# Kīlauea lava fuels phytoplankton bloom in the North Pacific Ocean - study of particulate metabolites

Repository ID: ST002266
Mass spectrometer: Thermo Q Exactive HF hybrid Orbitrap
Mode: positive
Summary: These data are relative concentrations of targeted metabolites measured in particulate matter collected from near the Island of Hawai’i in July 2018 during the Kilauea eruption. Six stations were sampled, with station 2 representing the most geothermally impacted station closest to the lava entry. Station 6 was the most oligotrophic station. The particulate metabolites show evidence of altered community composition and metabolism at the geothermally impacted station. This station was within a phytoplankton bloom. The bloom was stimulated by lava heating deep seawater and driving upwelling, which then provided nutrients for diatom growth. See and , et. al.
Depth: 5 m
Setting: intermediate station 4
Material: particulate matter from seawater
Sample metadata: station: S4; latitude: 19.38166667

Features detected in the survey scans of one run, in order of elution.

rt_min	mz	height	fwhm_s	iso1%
1.55	141.984	9.6e4	2	-
1.55	120.081	5.7e4	6	-
1.55	149.117	3.8e4	2	-
1.56	280.129	6.2e4	3	-
1.56	180.575	4.4e4	2	-
1.57	289.656	3.9e4	2	-
1.57	111.092	3.6e4	22	-
1.58	94.546	2.0e5	8	-
1.59	200.991	5.9e4	5	-
1.59	111.522	5.5e4	9	-
1.59	180.575	5.2e4	3	-
1.60	163.042	1.3e5	3	-
1.60	321.131	5.5e4	3	-
1.60	141.055	4.0e4	12	-
1.60	328.233	4.4e5	3	17
1.60	296.971	3.7e4	16	-
1.61	231.170	1.8e5	4	-
1.61	258.097	6.6e4	2	-
1.61	216.049	5.0e4	2	-
1.61	189.959	1.6e5	174	-
1.61	141.984	9.7e4	5	-
1.61	298.111	8.2e4	3	-
1.62	140.996	3.9e4	108	-
1.63	346.186	2.2e5	3	-
1.63	299.160	1.1e5	3	-
1.63	360.223	7.9e4	5	-
1.63	103.032	4.1e4	11	-
1.64	200.991	4.8e4	4	-
1.64	172.996	4.2e4	3	-
1.64	214.900	3.8e4	12	-
1.64	184.986	1.9e5	149	-
1.64	180.574	4.3e4	8	-
1.65	294.145	1.5e5	4	-
1.65	319.137	1.2e5	3	-
1.65	360.213	4.2e4	4	-
1.65	362.181	3.8e4	6	-
1.65	170.118	3.6e4	3	-
1.65	314.181	2.4e5	3	-
1.65	141.984	9.1e4	1	-
1.65	364.197	8.2e4	3	-
1.65	297.155	7.9e4	3	-
1.65	342.212	6.2e4	3	-
1.65	149.956	3.8e4	6	-
1.66	102.128	1.6e5	1	-
1.66	120.081	3.9e4	4	-
1.66	237.123	1.2e5	4	-
1.66	265.149	1.1e5	3	-
1.66	167.070	4.2e4	8	-
1.67	128.951	6.1e5	231	-
1.67	99.513	2.7e5	119	-
1.67	115.964	2.5e5	146	-
1.67	302.196	1.6e5	3	-
1.67	267.134	5.9e4	3	-
1.67	107.951	3.8e4	86	-
1.68	141.984	9.3e4	3	-
1.68	156.102	5.7e4	6	-
1.68	213.110	4.5e4	3	-
1.69	302.002	4.3e4	2	-
1.69	128.071	5.7e4	6	-
1.69	304.000	4.4e4	2	-
1.69	197.122	3.8e4	1	-
1.69	244.902	3.6e4	4	-
1.70	214.064	4.9e4	45	-
1.70	196.116	4.7e4	2	-
1.70	208.575	4.1e4	7	-
1.70	172.996	4.0e4	6	-
1.70	94.546	1.8e5	4	-
1.70	245.136	9.7e4	4	-
1.70	195.102	4.7e4	41	-
1.71	156.991	2.4e5	139	-
1.71	429.271	5.7e4	3	-
1.71	200.991	5.5e4	4	-
1.71	125.961	4.6e4	110	-
1.71	135.970	4.0e4	45	-
1.71	195.110	4.0e4	2	-
1.71	315.119	4.5e4	6	-
1.71	223.154	3.7e4	3	-
1.72	345.141	1.1e5	4	-
1.72	328.160	5.1e4	5	-
1.72	111.522	5.8e4	4	-
1.72	118.968	3.5e4	49	-
1.73	141.984	9.0e4	3	-
1.74	281.150	7.5e4	4	-
1.74	180.575	4.4e4	6	-
1.74	319.054	3.6e4	17	-
1.74	200.991	5.4e4	10	-
1.74	183.138	3.8e4	22	-
1.75	134.064	1.5e5	4	-
1.75	216.094	1.2e5	38	-
1.75	99.014	9.3e4	16	-
1.75	222.606	5.3e4	6	-
1.75	167.070	4.8e4	7	-
1.75	215.125	5.5e5	6	10
1.75	193.144	8.4e4	5	-
1.75	238.201	4.7e4	5	-
1.76	303.884	1.9e5	130	-
1.76	172.996	4.9e4	6	-
1.76	116.144	4.0e4	47	-
1.76	208.133	3.7e4	11	-
1.76	180.575	4.1e4	2	-
1.77	179.107	3.6e4	6	-
1.78	295.129	1.6e5	5	-
1.79	186.981	7.5e4	112	-
1.79	228.123	7.4e4	3	-
1.80	115.076	7.1e4	99	-
1.80	130.159	4.2e5	3	9
1.80	141.984	9.8e4	4	-
1.81	126.956	4.3e4	160	-
1.81	155.975	4.1e4	99	-
1.81	172.996	4.0e4	4	-
1.82	111.522	4.9e4	4	-
1.83	94.546	1.6e5	11	-
1.83	125.045	3.6e4	9	-
1.84	180.575	4.4e4	3	-
1.85	96.961	6.0e4	125	-
1.86	385.110	2.5e5	3	13
1.86	407.092	7.8e4	3	-
1.86	171.993	9.3e5	342	-
1.86	111.522	6.2e4	5	-
1.87	127.967	3.6e4	33	-
1.87	259.100	1.0e5	3	-
1.88	197.081	4.9e4	3	-
1.88	167.069	4.6e4	4	-
1.88	422.203	5.0e4	3	-
1.89	214.115	4.7e4	6	-
1.90	141.984	8.5e4	4	-
1.90	171.101	6.0e4	2	-
1.90	180.575	3.6e4	6	-
1.90	167.070	4.0e4	4	-
1.91	200.991	5.7e4	6	-
1.91	188.128	3.8e4	3	-
1.92	209.119	1.1e5	3	-
1.92	171.102	7.4e4	6	-
1.93	192.093	1.2e5	3	-
1.93	144.081	7.8e4	3	-
1.93	132.081	5.1e4	3	-
1.93	147.066	4.8e4	2	-
1.93	172.996	4.1e4	3	-
1.93	176.972	5.6e5	166	-
1.93	186.956	4.6e5	186	-
1.93	227.079	1.1e5	3	-
1.93	108.058	7.5e4	310	-
1.93	159.092	7.0e4	3	-
1.93	230.098	6.0e4	3	-
1.93	130.065	5.7e4	4	-
1.93	179.086	3.6e4	3	-
1.94	146.060	1.1e5	3	-
1.94	208.575	3.5e4	6	-
1.95	227.175	5.4e4	3	-
1.96	111.522	4.7e4	10	-
1.97	133.975	8.5e4	129	-
1.97	173.959	3.8e4	25	-
1.98	141.984	8.7e4	5	-
1.98	204.967	7.5e4	148	-
2.00	193.013	4.0e4	5	-
2.00	438.189	8.1e4	4	-
2.00	246.170	5.2e4	6	-
2.00	180.575	3.7e4	2	-
2.01	141.984	8.8e4	2	-
2.01	200.991	5.8e4	5	-
2.02	171.101	6.5e4	2	-
2.02	174.977	3.9e4	112	-
2.03	149.956	3.8e4	4	-
2.03	180.575	3.7e4	2	-
2.03	124.041	3.7e5	6	-
2.03	99.014	1.0e5	9	-
2.03	167.070	4.2e4	6	-
2.04	168.096	1.4e5	3	-
2.05	246.007	5.9e4	4	-
2.05	155.529	5.5e4	3	-
2.05	153.026	4.4e4	4	-
2.05	190.078	3.6e4	2	-
2.05	150.085	1.2e5	3	-
2.05	167.034	8.9e4	4	-
2.05	189.016	4.4e4	6	-
2.05	121.028	3.9e4	7	-
2.05	208.575	3.9e4	5	-
2.06	287.034	4.8e4	4	-
2.06	210.998	4.6e4	4	-
2.06	180.574	4.0e4	3	-
2.06	121.028	3.8e4	6	-
2.07	327.201	6.0e5	3	15
2.07	349.183	5.0e5	3	15
2.07	372.259	2.6e5	3	17
2.07	365.157	4.7e4	3	-
2.07	141.983	8.0e4	4	-
2.07	171.101	6.9e4	3	-
2.07	222.607	4.7e4	3	-
2.07	172.996	4.4e4	12	-
2.08	167.070	4.5e4	27	-
2.08	376.197	4.4e4	5	-
2.09	211.062	4.8e4	154	-
2.10	404.249	4.9e4	5	-
2.10	298.097	1.9e5	3	-
2.10	314.092	1.3e5	3	-
2.10	169.086	7.7e4	50	-
2.11	253.191	6.0e4	3	-
2.11	186.112	4.0e4	3	-
2.11	224.077	3.8e4	3	-
2.11	240.054	6.5e4	3	-
2.12	183.063	6.2e4	4	-
2.12	171.101	7.1e4	4	-
2.13	136.076	6.1e4	7	-
2.13	245.186	4.2e4	4	-
2.15	124.041	3.6e5	6	-
2.15	200.972	1.8e5	166	-
2.15	141.983	1.1e5	2	-
2.15	200.991	5.9e4	7	-
2.15	363.162	5.8e4	3	-
2.15	111.021	5.8e5	73	-
2.15	358.207	2.5e5	4	16
2.15	282.116	7.6e4	4	-
2.15	125.964	5.7e4	90	-
2.15	198.185	5.0e4	11	-
2.15	185.042	4.4e4	15	-
2.16	354.033	1.2e5	15	-
2.16	277.098	1.0e5	9	-
2.16	180.575	7.8e4	5	-
2.16	159.011	7.8e4	24	-
2.16	111.522	6.3e4	3	-
2.16	298.042	5.5e4	17	-
2.16	171.101	5.3e4	4	-
2.16	186.185	4.7e4	29	-
2.16	187.126	4.5e4	9	-
2.16	329.040	4.3e4	16	-
2.16	190.058	3.7e4	3	-
2.16	231.116	7.8e5	26	13
2.16	215.090	3.7e5	17	-
2.16	223.097	1.4e5	185	-
2.16	255.011	1.3e5	17	-
2.16	167.548	1.0e5	7	-
2.16	316.053	8.3e4	13	-
2.16	189.060	7.2e4	9	-
2.16	228.232	6.0e4	6	-
2.16	172.153	5.5e4	15	-
2.16	239.033	5.2e4	7	-
2.16	274.089	4.8e4	6	-
2.16	154.967	4.1e4	74	-
2.16	185.559	4.0e4	4	-
2.16	391.030	4.0e4	5	-
2.17	259.148	6.1e5	24	12
2.17	148.977	5.5e5	157	-
2.17	176.554	5.4e5	17	-
2.17	219.047	4.7e5	150	16
2.17	130.967	3.2e5	90	-
2.17	278.027	3.2e5	23	12
2.17	139.988	3.0e5	314	-
2.17	339.069	3.0e5	19	15
2.17	262.050	2.2e5	11	-
2.17	168.565	2.0e5	16	-
2.17	215.087	1.9e5	15	-
2.17	100.510	1.3e5	73	-
2.17	184.540	1.2e5	3	-
2.17	156.966	1.1e5	153	-
2.17	228.105	9.9e4	15	-
2.17	213.283	9.2e4	3	-
2.17	214.900	8.9e4	5	-
2.17	165.046	4.6e4	7	-
2.17	237.001	4.3e4	13	-
2.17	274.122	4.3e4	31	-
2.17	263.926	4.1e4	136	-
2.17	227.201	3.9e4	12	-
2.17	394.163	3.8e4	4	-
2.17	188.563	1.9e5	9	-
2.17	279.159	1.3e5	9	-
2.17	275.889	1.1e5	98	-
2.17	99.014	9.5e4	6	-
2.17	181.072	8.7e4	9	-
2.17	323.091	8.6e4	11	-
2.17	172.977	7.7e4	124	-
2.17	148.112	6.1e4	11	-
2.17	252.046	5.6e4	9	-
2.17	354.089	5.2e4	13	-
2.17	317.091	5.1e4	5	-
2.17	319.054	4.8e4	18	-
2.17	196.550	3.9e4	9	-
2.17	238.067	3.9e4	7	-
2.17	370.066	3.8e4	8	-
2.18	227.175	1.9e5	4	-
2.18	146.961	1.3e5	168	-
2.18	200.991	4.4e4	4	-
2.18	276.913	3.7e4	42	-
2.18	141.983	8.6e4	2	-
2.18	208.575	6.2e4	7	-
2.19	222.607	5.9e4	3	-
2.19	158.154	3.6e4	26	-
2.20	102.013	1.7e5	211	-
2.20	183.989	8.4e4	326	-
2.20	248.051	6.7e4	160	-
2.20	284.149	4.3e4	3	-
2.20	111.021	5.7e5	68	-
2.20	111.522	6.0e4	2	-
2.21	99.014	9.5e4	4	-
2.21	169.998	6.2e4	234	-
2.21	166.991	3.9e4	78	-
2.22	217.097	4.4e4	7	-
2.22	144.081	3.9e4	4	-
2.22	171.101	5.2e4	2	-
2.23	161.096	4.5e4	84	-
2.23	191.978	4.1e4	109	-
2.23	265.155	4.0e4	4	-
2.24	111.522	5.1e4	4	-
2.24	180.100	3.7e4	7	-
2.24	141.983	8.5e4	4	-
2.24	372.187	7.6e4	5	-
2.25	95.086	1.9e5	14	-
2.25	158.118	1.5e5	8	-
2.25	108.518	5.4e4	14	-
2.25	90.507	4.3e4	12	-
2.25	203.176	3.9e4	6	-
2.26	180.575	5.4e4	9	-
2.26	165.046	3.9e4	7	-
2.28	172.996	4.3e4	8	-
2.28	290.002	3.0e5	3	12
2.29	90.948	9.7e4	145	-
2.29	111.522	6.0e4	5	-
2.29	200.991	5.9e4	9	-
2.29	196.095	5.5e4	3	-
2.30	174.112	1.6e5	4	-
2.30	213.283	5.2e4	6	-
2.30	156.102	1.3e5	4	-
2.30	128.107	1.1e5	5	-
2.30	219.170	7.4e4	4	-
2.30	171.101	5.2e4	2	-
2.31	170.027	9.2e4	212	-
2.31	148.522	5.4e4	55	-
2.32	155.070	8.5e4	13	-
2.32	293.081	5.7e4	3	-
2.32	252.054	5.6e4	4	-
2.32	179.107	3.8e4	32	-
2.33	245.186	1.6e5	4	-
2.34	158.003	7.7e5	83	5
2.34	141.983	1.1e5	7	-
2.34	97.515	9.4e4	97	-
2.34	174.070	8.4e4	3	-
2.34	259.152	4.1e4	8	-
2.34	127.982	3.9e4	14	-
2.34	121.065	3.8e4	38	-
2.35	141.959	4.7e5	165	-
2.35	124.041	3.6e5	13	-
2.35	91.028	1.2e5	133	-
2.35	132.004	1.0e5	528	-
2.35	118.073	8.3e4	3	-
2.35	112.967	7.7e4	186	-
2.35	197.154	3.9e4	21	-
2.35	114.972	2.3e5	152	-
2.35	121.095	1.4e5	3	-
2.35	378.215	7.5e4	3	-
2.35	133.086	7.0e4	3	-
2.35	181.127	5.7e4	4	-
2.36	134.093	2.8e5	3	12
2.36	216.096	1.9e5	20	-
2.36	226.053	1.6e5	214	-
2.36	99.014	8.9e4	4	-
2.36	171.102	6.1e4	13	-
2.36	141.054	4.8e4	27	-
2.36	164.126	7.4e5	4	-
2.36	130.008	4.8e5	413	-
2.36	146.092	1.2e5	4	-
2.36	159.965	6.6e4	76	-
2.36	181.988	5.5e4	33	-
2.36	117.067	4.6e4	2	-
2.36	113.017	4.3e4	53	-
2.37	189.980	8.9e4	221	-
2.37	222.606	8.0e4	7	-
2.37	177.132	5.5e4	3	-
2.37	146.093	2.2e5	3	-
2.37	145.000	8.0e4	162	-
2.37	147.642	6.6e4	4	-
2.37	148.572	6.3e4	4	-
2.37	223.063	4.1e4	105	-
2.37	172.996	3.7e4	4	-
2.38	160.133	1.9e5	3	-
2.38	97.008	5.2e4	127	-
2.38	173.959	4.7e4	29	-
2.38	205.191	4.6e4	3	-
2.38	182.115	4.3e4	2	-
2.38	142.123	1.4e5	3	-
2.38	151.091	6.9e4	4	-
2.38	245.078	4.1e4	60	-
2.38	304.000	3.6e4	3	-
2.39	130.967	2.9e5	85	-
2.39	94.547	8.8e4	13	-
2.39	139.982	7.7e4	204	-
2.39	197.097	7.0e4	3	-
2.39	133.101	3.9e4	5	-
2.41	213.283	6.8e4	4	-
2.41	214.900	6.5e4	11	-
2.41	100.033	4.1e4	62	-
2.41	141.983	8.5e4	3	-
2.42	295.165	5.3e4	4	-
2.42	180.575	4.7e4	5	-
2.43	141.983	7.5e4	2	-
2.43	124.041	3.2e5	4	-
2.44	111.969	1.8e5	192	-
2.44	200.991	7.2e4	8	-
2.44	190.072	1.3e5	4	-
2.45	265.155	7.7e4	4	-
2.46	123.055	3.6e4	104	-
2.47	141.983	8.9e4	2	-
